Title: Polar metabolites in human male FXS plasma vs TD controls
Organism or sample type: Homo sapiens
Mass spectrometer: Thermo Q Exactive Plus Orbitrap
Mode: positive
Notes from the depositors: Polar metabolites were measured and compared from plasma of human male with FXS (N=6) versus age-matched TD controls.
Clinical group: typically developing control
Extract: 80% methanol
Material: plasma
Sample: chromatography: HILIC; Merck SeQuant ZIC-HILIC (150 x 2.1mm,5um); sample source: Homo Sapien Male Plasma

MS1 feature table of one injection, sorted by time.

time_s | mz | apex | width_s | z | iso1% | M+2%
462 | 227.063 | 1.8e5 | 13 | - | - | -
462 | 118.091 | 1.7e5 | 10 | - | - | -
462 | 130.097 | 1.1e5 | 19 | - | - | -
462 | 180.113 | 1.0e5 | 38 | - | - | -
462 | 236.139 | 9.3e4 | 33 | - | - | -
462 | 301.001 | 8.6e4 | 24 | - | - | -
462 | 122.077 | 7.8e4 | 13 | - | - | -
462 | 143.118 | 7.0e4 | 30 | - | - | -
462 | 278.247 | 7.0e4 | 19 | - | - | -
462 | 224.139 | 6.4e4 | 9 | - | - | -
463 | 151.086 | 2.7e5 | 46 | - | - | -
463 | 190.107 | 2.3e5 | 51 | - | - | -
463 | 183.113 | 2.2e5 | 65 | - | - | -
463 | 72.045 | 1.0e5 | 34 | - | - | -
463 | 168.149 | 9.5e4 | 16 | - | - | -
463 | 200.058 | 8.3e4 | 7 | - | - | -
465 | 157.073 | 5.1e5 | 4 | - | - | -
465 | 176.118 | 3.3e5 | 40 | - | - | -
465 | 156.113 | 1.5e5 | 44 | - | - | -
465 | 204.179 | 1.1e5 | 29 | - | - | -
465 | 254.149 | 1.0e5 | 10 | - | - | -
465 | 82.066 | 9.2e4 | 33 | - | - | -
465 | 106.099 | 7.1e4 | 9 | - | - | -
465 | 192.138 | 7.1e4 | 34 | - | - | -
466 | 123.085 | 4.7e5 | 84 | - | - | -
466 | 124.079 | 3.4e5 | 11 | - | - | -
466 | 156.095 | 1.7e5 | 17 | - | - | -
466 | 213.142 | 9.7e4 | 21 | - | - | -
466 | 188.139 | 8.7e4 | 14 | - | - | -
466 | 83.050 | 7.7e4 | 10 | - | - | -
468 | 156.088 | 2.5e5 | 13 | - | - | -
468 | 156.055 | 2.1e5 | 11 | - | - | -
468 | 198.043 | 1.8e5 | 10 | - | - | -
468 | 372.318 | 1.7e5 | 34 | - | - | -
468 | 185.128 | 7.7e4 | 34 | - | - | -
469 | 158.129 | 3.9e5 | 44 | - | - | -
469 | 231.145 | 1.8e5 | 13 | - | - | -
469 | 234.054 | 1.8e5 | 13 | - | - | -
469 | 136.021 | 1.3e5 | 80 | - | - | -
470 | 194.032 | 4.8e5 | 9 | - | - | -
